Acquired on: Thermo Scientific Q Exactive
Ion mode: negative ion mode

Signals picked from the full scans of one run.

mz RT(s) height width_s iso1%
236.861 837 1.2e5 6 -
428.846 839 7.9e5 8 -
332.867 839 4.8e5 5 -
292.914 839 4.3e5 6 -
613.139 839 2.6e5 6 -
274.177 839 2.4e5 9 -
651.095 839 1.5e5 6 -
174.016 839 1.3e5 6 -
126.905 841 7.0e5 9 -
171.006 841 6.9e5 10 -
376.905 841 5.4e5 6 -
158.939 841 3.7e5 10 -
490.914 841 3.6e5 5 -
98.964 841 3.3e5 6 -
394.934 841 3.0e5 5 -
532.924 841 2.8e5 8 -
97.959 841 2.7e5 8 -
474.882 841 2.5e5 6 -
134.916 841 2.1e5 5 -
79.957 841 1.8e5 8 -
401.129 841 1.8e5 9 -
196.983 842 8.2e5 8 -
94.980 842 7.1e5 10 -
360.932 842 6.5e5 6 -
474.940 842 5.9e5 6 -
396.898 842 5.5e5 6 -
603.002 842 5.1e5 7 -
96.990 842 5.0e5 6 -
516.950 842 4.8e5 7 -
760.078 842 4.5e5 9 39
96.929 842 4.2e5 9 -
196.994 842 2.8e5 8 -
428.058 842 2.3e5 9 -
392.016 842 1.8e5 6 -
176.983 842 1.7e5 12 -
426.035 842 1.4e5 6 -
228.118 842 1.3e5 28 -
344.958 844 1.0e6 9 -
200.054 844 1.0e6 10 -
236.065 844 9.3e5 24 -
354.061 844 8.9e5 7 -
300.048 844 8.0e5 7 -
380.925 844 7.5e5 6 -
328.058 844 7.2e5 9 -
524.937 844 6.3e5 8 -
252.486 844 5.7e5 5 -
120.016 844 5.7e5 19 -
442.935 844 5.3e5 6 -
540.053 844 5.3e5 8 -
180.041 844 5.2e5 12 -
118.942 844 4.1e5 7 -
462.927 844 3.9e5 5 -
120.020 844 3.9e5 16 -
398.025 844 3.9e5 7 -
227.064 844 3.8e5 7 -
121.014 844 3.4e5 12 -
197.048 844 3.4e5 18 -
685.006 844 3.3e5 8 -
181.035 844 3.2e5 14 -
382.051 844 3.0e5 7 -
842.080 844 2.7e5 6 -
684.082 844 2.7e5 8 -
706.988 844 2.5e5 4 -
384.950 844 1.7e5 5 -
118.975 844 1.3e5 7 -
181.042 844 1.2e5 7 -
562.032 844 1.2e5 6 -
669.032 845 8.1e5 6 -
364.951 845 6.8e5 6 -
826.106 845 6.5e5 7 32
606.940 845 6.3e5 7 -
688.944 845 5.3e5 8 -
180.037 845 5.0e5 14 -
157.055 845 5.0e5 8 -
376.043 845 4.7e5 8 -
680.957 845 4.1e5 12 -
540.969 845 3.4e5 6 -
598.953 845 3.3e5 7 -
446.954 845 3.0e5 5 -
410.061 845 2.9e5 8 -
156.028 845 2.9e5 15 -
644.038 845 2.5e5 4 -
322.941 845 2.4e5 5 -
125.024 845 2.3e5 8 -
318.068 845 2.2e5 8 -
466.953 845 2.2e5 6 -
265.074 845 2.1e5 9 -
463.977 845 2.0e5 6 -
448.018 845 1.2e5 7 -
338.066 846 6.6e5 7 -
122.022 846 6.0e5 20 -
359.064 846 4.7e5 7 -
691.015 846 4.5e5 7 -
770.946 846 4.2e5 7 -
568.985 846 3.6e5 13 -
908.109 846 3.4e5 6 -
268.041 846 3.3e5 17 -
350.044 846 3.2e5 12 -
773.017 846 2.8e5 6 -
528.957 846 2.8e5 6 -
766.087 846 2.6e5 5 -
712.963 846 2.5e5 7 -
464.033 846 2.4e5 4 -
548.956 846 2.3e5 7 -
121.040 846 2.2e5 4 -
261.059 846 2.1e5 8 -
514.047 846 2.1e5 5 -
405.031 846 1.9e5 6 -
236.999 846 1.9e5 7 -
508.025 846 1.8e5 8 -
530.005 847 8.6e5 12 -
746.985 847 7.5e5 10 -
337.082 847 6.0e5 7 -
368.976 847 4.6e5 9 -
360.048 847 4.3e5 10 -
382.030 847 3.8e5 6 -
606.997 847 3.2e5 10 -
441.067 847 3.2e5 6 -
910.990 847 2.6e5 10 -
378.955 847 2.4e5 5 -
726.040 847 2.0e5 6 -
265.016 847 1.8e5 9 -
282.057 847 1.8e5 12 -
236.015 847 1.8e5 12 -
388.984 847 1.6e5 9 -
333.059 848 9.8e5 8 -
612.010 848 4.9e5 12 -
934.951 848 3.1e5 8 -
630.959 848 2.9e5 9 -
415.062 848 2.4e5 5 -
198.975 849 5.5e5 18 -
828.987 849 4.7e5 8 -
432.045 849 3.2e5 14 -
852.950 849 3.1e5 8 -
594.960 849 2.4e5 6 -
297.106 849 2.3e5 6 -
608.991 849 2.3e5 4 -
286.973 849 2.1e5 11 -
525.998 849 2.1e5 5 -
631.968 849 2.0e5 8 -
509.967 849 2.0e5 4 -
486.982 849 1.6e5 7 -
836.977 851 1.0e6 10 21
280.978 851 9.1e5 44 -
305.188 851 8.6e5 5 -
575.996 851 6.6e5 13 -
918.979 851 6.4e5 8 33
387.262 851 5.3e5 5 -
493.993 851 5.1e5 17 -
623.982 851 5.0e5 7 -
532.981 851 4.9e5 9 -
676.964 851 4.3e5 7 -
450.979 851 4.0e5 12 -
762.960 851 3.5e5 9 -
275.125 851 3.4e5 7 -
668.976 851 3.3e5 6 -
844.963 851 3.1e5 13 -
657.497 851 3.0e5 8 -
616.496 851 3.0e5 5 -
778.990 851 2.9e5 8 -
627.978 851 2.9e5 9 -
776.007 851 2.8e5 7 -
200.972 851 2.4e5 12 -
446.981 851 2.2e5 3 -
592.027 851 1.2e5 8 -
895.017 852 6.5e5 12 -
727.016 852 5.3e5 9 46
614.985 852 5.2e5 10 -
413.170 852 4.6e5 17 -
353.149 852 4.6e5 10 -
696.989 852 4.5e5 9 -
705.983 852 4.1e5 6 -
715.993 852 3.7e5 5 -
926.965 852 3.0e5 8 -
526.987 852 3.0e5 9 -
575.494 852 2.9e5 6 -
694.008 852 2.8e5 9 -
709.977 852 2.5e5 8 -
817.009 852 2.4e5 5 -
471.007 852 2.1e5 9 -
554.013 852 1.2e5 8 -
533.991 853 6.1e5 7 -
82.003 853 5.0e5 12 -
300.001 853 4.9e5 6 -
390.000 853 4.4e5 6 -
468.696 853 3.9e5 8 -
341.025 853 3.4e5 13 -
814.016 853 3.0e5 11 75
750.979 853 2.7e5 7 -
289.010 853 2.6e5 5 -
977.019 853 2.4e5 17 -
209.999 853 2.2e5 10 -
797.998 853 2.0e5 9 -
986.008 853 1.2e5 8 -
697.996 854 5.6e5 12 -
779.998 854 3.7e5 8 -
435.152 854 2.4e5 4 -
576.997 854 1.3e5 9 -
740.976 854 1.2e5 5 -
142.996 855 8.5e5 40 -
